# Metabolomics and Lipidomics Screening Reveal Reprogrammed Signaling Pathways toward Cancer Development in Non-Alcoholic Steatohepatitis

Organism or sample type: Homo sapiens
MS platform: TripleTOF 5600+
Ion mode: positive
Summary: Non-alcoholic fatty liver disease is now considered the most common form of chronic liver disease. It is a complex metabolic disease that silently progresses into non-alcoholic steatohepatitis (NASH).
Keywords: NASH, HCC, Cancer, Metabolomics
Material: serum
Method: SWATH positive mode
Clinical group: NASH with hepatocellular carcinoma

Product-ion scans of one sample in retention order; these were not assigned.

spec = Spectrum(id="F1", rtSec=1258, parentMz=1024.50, msms=[(739.519,622),(1001.576,696),(1002.072,917),(1002.589,772),(1002.672,503),(1005.644,754),(1009.689,636),(1011.619,475),(1013.091,564),(1015.637,1000)])

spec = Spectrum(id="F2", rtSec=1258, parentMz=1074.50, msms=[(1052.590,617),(1053.610,1000),(1054.546,542),(1055.471,529),(1058.660,911),(1060.613,690),(1062.618,544),(1064.687,619),(1067.595,550),(1069.670,713)])

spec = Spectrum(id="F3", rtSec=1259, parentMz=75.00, msms=[(53.002,203),(53.038,64),(58.027,56),(58.875,80),(59.049,1000),(60.049,113),(60.081,58),(61.026,104),(69.043,167),(70.063,63)])

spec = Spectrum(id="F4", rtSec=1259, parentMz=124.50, msms=[(58.065,563),(59.050,963),(65.039,597),(72.082,258),(73.065,352),(91.054,222),(114.093,222),(118.087,1000),(121.030,305),(122.099,240)])

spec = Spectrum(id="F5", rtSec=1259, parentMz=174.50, msms=[(102.094,107),(135.043,175),(135.103,104),(149.026,259),(152.141,113),(158.095,148),(158.155,1000),(159.160,170),(163.040,117),(170.097,178)])

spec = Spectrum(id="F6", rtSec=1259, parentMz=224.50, msms=[(91.055,175),(119.084,221),(129.070,198),(145.101,201),(149.025,1000),(203.141,226),(205.159,991),(206.161,229),(219.176,189),(220.183,419)])

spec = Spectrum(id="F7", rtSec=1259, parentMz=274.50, msms=[(57.069,34),(81.068,28),(95.084,31),(121.026,42),(149.022,1000),(150.025,113),(205.084,63),(256.298,58),(263.235,42),(270.280,42)])

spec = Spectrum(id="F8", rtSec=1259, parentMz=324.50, msms=[(147.080,591),(151.096,612),(199.168,612),(253.213,625),(263.239,562),(285.240,475),(295.260,771),(304.298,1000),(305.301,567),(317.115,530)])

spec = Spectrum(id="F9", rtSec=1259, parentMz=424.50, msms=[(185.080,133),(277.217,157),(313.273,140),(387.312,294),(389.322,143),(405.320,134),(413.307,1000),(414.308,374),(415.304,199),(421.346,132)])

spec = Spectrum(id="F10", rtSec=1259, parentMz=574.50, msms=[(309.281,808),(519.408,400),(550.631,1000),(551.377,429),(551.630,570),(557.373,878),(558.375,373),(559.396,583),(562.421,476),(571.341,487)])

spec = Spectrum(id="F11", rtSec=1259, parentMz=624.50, msms=[(133.086,301),(309.280,1000),(355.069,363),(610.189,471),(611.188,322),(612.182,260),(614.484,308),(615.446,351),(617.447,313),(619.479,266)])

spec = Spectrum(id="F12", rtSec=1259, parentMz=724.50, msms=[(184.073,925),(185.076,105),(309.278,126),(680.445,99),(701.559,1000),(702.561,674),(703.570,554),(704.575,232),(705.566,82),(716.482,123)])

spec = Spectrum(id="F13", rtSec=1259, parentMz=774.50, msms=[(184.073,1000),(309.279,913),(756.557,768),(757.552,365),(760.505,854),(761.009,622),(767.493,752),(768.502,446),(769.510,385),(774.508,375)])

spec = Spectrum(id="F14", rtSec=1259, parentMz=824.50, msms=[(184.073,286),(309.278,463),(804.539,505),(805.036,303),(805.541,260),(806.570,1000),(807.575,521),(808.575,188),(818.526,215),(820.520,233)])

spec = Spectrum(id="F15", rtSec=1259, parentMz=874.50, msms=[(309.279,599),(859.026,196),(859.525,211),(862.050,270),(862.563,212),(869.486,454),(869.992,272),(870.570,1000),(871.075,829),(871.571,568)])

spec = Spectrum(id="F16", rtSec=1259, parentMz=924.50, msms=[(309.280,452),(627.538,285),(903.562,487),(906.579,306),(913.521,774),(914.020,783),(914.601,1000),(915.037,314),(915.109,743),(915.601,579)])

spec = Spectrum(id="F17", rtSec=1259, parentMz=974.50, msms=[(957.540,819),(958.037,778),(958.553,469),(958.614,681),(959.124,442),(959.589,379),(960.606,398),(964.706,1000),(965.716,622),(966.696,368)])

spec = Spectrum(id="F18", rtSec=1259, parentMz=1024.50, msms=[(547.328,387),(1000.650,429),(1001.565,1000),(1002.075,757),(1002.638,664),(1005.607,395),(1012.502,396),(1014.140,386),(1019.568,528),(1022.631,951)])

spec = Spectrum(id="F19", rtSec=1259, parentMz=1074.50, msms=[(1053.652,607),(1054.751,468),(1057.659,1000),(1060.650,508),(1061.508,472),(1063.634,570),(1066.226,508),(1067.617,472),(1068.590,470),(1070.633,494)])

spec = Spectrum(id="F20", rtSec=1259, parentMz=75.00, msms=[(51.022,43),(53.001,173),(53.038,84),(58.866,43),(59.049,1000),(60.050,62),(61.028,99),(65.038,42),(69.044,137),(73.065,57)])

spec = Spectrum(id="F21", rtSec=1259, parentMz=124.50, msms=[(58.067,576),(59.050,775),(65.039,462),(73.065,206),(77.040,211),(93.065,189),(108.081,169),(118.087,1000),(121.030,188),(122.098,189)])

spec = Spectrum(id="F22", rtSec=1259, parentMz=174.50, msms=[(73.066,122),(91.055,123),(102.092,172),(105.071,149),(135.113,139),(149.024,366),(157.094,128),(158.155,1000),(159.155,117),(165.103,149)])

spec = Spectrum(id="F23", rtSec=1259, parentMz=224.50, msms=[(67.053,208),(105.069,176),(119.085,194),(133.099,189),(145.099,203),(149.022,747),(159.063,188),(205.158,1000),(219.171,205),(220.183,258)])

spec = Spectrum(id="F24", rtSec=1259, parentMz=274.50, msms=[(57.070,31),(67.054,29),(81.071,38),(121.030,30),(149.024,1000),(150.027,79),(205.086,55),(256.303,52),(263.239,52),(270.280,42)])

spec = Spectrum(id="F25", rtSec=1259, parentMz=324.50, msms=[(147.081,758),(151.100,509),(263.242,488),(299.258,577),(304.304,1000),(309.241,558),(313.268,712),(317.116,469),(317.242,592),(319.282,807)])

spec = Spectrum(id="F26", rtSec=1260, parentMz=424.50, msms=[(185.081,139),(277.213,170),(387.314,275),(403.330,149),(405.324,246),(413.305,1000),(414.307,448),(415.308,347),(419.315,133),(421.343,135)])

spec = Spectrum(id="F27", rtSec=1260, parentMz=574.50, msms=[(309.279,840),(550.630,1000),(551.358,519),(551.631,466),(555.349,372),(557.371,793),(559.396,484),(559.471,483),(562.418,528),(571.336,458)])

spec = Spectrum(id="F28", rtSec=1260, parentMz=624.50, msms=[(309.281,1000),(604.392,327),(605.392,321),(610.186,415),(611.187,330),(611.315,331),(613.328,326),(614.483,521),(615.448,641),(617.458,424)])

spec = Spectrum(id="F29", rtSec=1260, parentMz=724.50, msms=[(184.072,879),(185.076,107),(309.278,126),(680.440,141),(681.444,68),(701.558,1000),(702.557,698),(703.568,513),(704.577,212),(716.476,75)])

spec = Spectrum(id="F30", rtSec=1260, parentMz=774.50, msms=[(184.072,1000),(309.278,987),(752.494,301),(756.552,738),(757.554,393),(760.504,799),(761.006,520),(761.508,316),(767.495,646),(768.494,414)])

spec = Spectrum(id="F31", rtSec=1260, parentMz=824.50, msms=[(184.074,317),(309.281,511),(804.534,500),(805.033,312),(805.532,320),(806.571,1000),(807.571,584),(808.572,199),(818.521,205),(820.526,283)])

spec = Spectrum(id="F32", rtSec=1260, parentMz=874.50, msms=[(309.282,518),(603.536,231),(859.025,220),(862.062,239),(868.573,235),(869.497,274),(869.995,276),(870.578,1000),(871.078,782),(871.580,532)])

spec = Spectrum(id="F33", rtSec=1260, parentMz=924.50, msms=[(309.278,354),(627.532,329),(903.048,213),(903.558,200),(913.518,469),(914.016,568),(914.513,212),(914.596,1000),(915.103,599),(915.605,402)])

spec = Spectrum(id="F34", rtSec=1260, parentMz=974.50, msms=[(958.044,527),(958.554,539),(958.614,381),(959.048,293),(959.118,586),(960.125,305),(964.486,293),(964.712,1000),(965.725,536),(969.586,283)])

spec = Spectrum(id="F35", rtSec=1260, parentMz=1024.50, msms=[(547.341,493),(1001.582,903),(1002.607,1000),(1003.066,486),(1003.629,861),(1004.603,514),(1005.630,488),(1014.603,461),(1017.566,906),(1021.594,702)])

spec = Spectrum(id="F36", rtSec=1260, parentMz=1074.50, msms=[(1051.615,890),(1054.981,757),(1057.663,932),(1059.638,762),(1061.678,1000),(1064.651,823),(1065.629,741),(1066.730,634),(1067.649,787),(1068.632,608)])

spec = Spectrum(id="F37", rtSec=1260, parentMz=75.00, msms=[(51.026,51),(53.003,139),(55.053,27),(58.867,37),(59.049,1000),(60.049,65),(61.030,122),(69.043,130),(70.065,38),(72.081,60)])

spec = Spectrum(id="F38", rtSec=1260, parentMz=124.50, msms=[(58.066,571),(59.050,916),(65.040,506),(72.082,218),(73.066,258),(77.038,246),(91.055,214),(114.093,267),(118.087,1000),(121.030,247)])

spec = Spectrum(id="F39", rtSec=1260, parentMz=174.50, msms=[(102.089,143),(133.097,135),(135.042,156),(135.104,220),(149.022,420),(158.094,135),(158.153,1000),(159.157,185),(162.112,136),(163.125,148)])

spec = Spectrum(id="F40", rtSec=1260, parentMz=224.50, msms=[(133.098,241),(145.100,190),(149.022,963),(159.065,199),(177.126,190),(205.159,1000),(206.163,188),(217.105,214),(219.176,202),(220.180,329)])

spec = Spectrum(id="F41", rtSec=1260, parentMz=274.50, msms=[(57.070,35),(81.071,35),(95.085,29),(121.028,28),(149.023,1000),(150.026,111),(205.089,73),(256.301,74),(263.238,41),(270.283,43)])

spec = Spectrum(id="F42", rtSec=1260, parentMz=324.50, msms=[(147.080,553),(151.099,550),(199.170,529),(245.225,634),(253.219,631),(263.246,632),(295.263,503),(304.300,1000),(305.308,564),(309.235,723)])

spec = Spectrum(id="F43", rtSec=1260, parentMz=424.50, msms=[(277.215,156),(357.276,136),(375.298,139),(387.312,319),(405.328,292),(413.303,1000),(414.305,416),(415.297,377),(419.307,227),(421.339,161)])

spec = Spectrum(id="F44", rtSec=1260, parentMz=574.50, msms=[(309.278,905),(550.629,1000),(551.354,453),(551.630,456),(557.368,888),(559.467,610),(562.420,630),(563.310,529),(569.302,484),(571.336,440)])

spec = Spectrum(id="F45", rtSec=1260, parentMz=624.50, msms=[(309.278,1000),(604.386,384),(605.381,366),(610.183,506),(611.318,438),(613.325,373),(614.477,633),(615.459,498),(617.461,363),(620.464,341)])

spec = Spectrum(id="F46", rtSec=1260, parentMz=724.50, msms=[(184.072,836),(185.075,126),(309.278,128),(680.439,137),(701.557,1000),(702.557,660),(703.566,483),(704.571,220),(705.564,75),(716.471,87)])

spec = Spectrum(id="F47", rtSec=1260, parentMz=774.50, msms=[(184.073,1000),(309.280,906),(756.552,818),(757.557,384),(760.505,822),(761.006,576),(761.514,396),(767.493,702),(769.507,412),(774.509,467)])

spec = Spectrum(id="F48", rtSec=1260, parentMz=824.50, msms=[(184.073,282),(309.278,437),(804.538,448),(805.033,306),(805.540,259),(806.568,1000),(807.573,466),(808.570,174),(818.525,200),(820.526,235)])

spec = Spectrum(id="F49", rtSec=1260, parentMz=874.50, msms=[(309.278,555),(859.513,248),(862.052,234),(862.559,226),(869.486,524),(869.994,324),(870.568,1000),(871.071,921),(871.570,644),(872.076,209)])

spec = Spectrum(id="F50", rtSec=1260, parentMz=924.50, msms=[(309.276,285),(901.569,191),(902.517,233),(906.065,204),(913.517,660),(914.016,479),(914.588,1000),(915.098,688),(915.600,256),(916.589,198)])

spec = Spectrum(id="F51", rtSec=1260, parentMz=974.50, msms=[(951.476,278),(956.647,291),(957.532,1000),(958.041,764),(958.538,477),(958.617,344),(959.126,369),(959.620,402),(964.703,849),(965.708,448)])

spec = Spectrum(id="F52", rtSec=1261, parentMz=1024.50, msms=[(543.291,1000),(1001.572,933),(1001.687,810),(1002.069,648),(1002.647,891),(1007.409,813),(1012.583,810),(1013.626,776),(1016.569,694),(1018.593,673)])

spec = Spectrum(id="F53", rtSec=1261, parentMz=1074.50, msms=[(585.291,559),(739.522,629),(741.536,581),(1052.670,823),(1053.668,731),(1057.654,1000),(1068.639,542),(1069.766,734),(1070.631,580),(1071.629,600)])

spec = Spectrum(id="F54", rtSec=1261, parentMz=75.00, msms=[(51.022,48),(53.002,168),(53.039,76),(55.053,68),(59.049,1000),(60.047,81),(61.031,101),(65.038,54),(69.043,125),(72.045,68)])

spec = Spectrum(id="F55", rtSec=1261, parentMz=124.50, msms=[(58.066,370),(59.050,999),(65.039,454),(72.082,292),(73.065,262),(77.039,274),(107.075,377),(108.080,271),(118.088,1000),(122.096,252)])

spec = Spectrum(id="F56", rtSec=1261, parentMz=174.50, msms=[(73.064,136),(135.044,136),(149.020,444),(158.097,203),(158.152,1000),(159.155,156),(162.109,142),(170.094,225),(171.097,153),(172.096,139)])

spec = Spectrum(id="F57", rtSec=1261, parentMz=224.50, msms=[(119.086,185),(129.068,174),(141.001,161),(145.102,217),(149.025,920),(159.067,177),(205.159,1000),(207.174,187),(217.105,203),(220.183,275)])

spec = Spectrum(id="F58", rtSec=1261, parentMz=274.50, msms=[(57.070,37),(81.070,32),(95.086,29),(121.029,32),(149.024,1000),(150.027,80),(205.086,61),(256.302,44),(263.239,38),(270.281,56)])

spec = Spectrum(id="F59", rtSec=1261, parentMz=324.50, msms=[(133.094,358),(147.080,583),(151.098,600),(245.221,399),(277.216,355),(295.250,384),(304.300,1000),(305.129,425),(307.254,401),(311.238,376)])

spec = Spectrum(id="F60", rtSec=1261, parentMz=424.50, msms=[(357.275,237),(387.314,409),(401.312,251),(403.318,216),(405.328,292),(413.303,1000),(414.304,373),(415.286,361),(419.311,196),(421.340,241)])
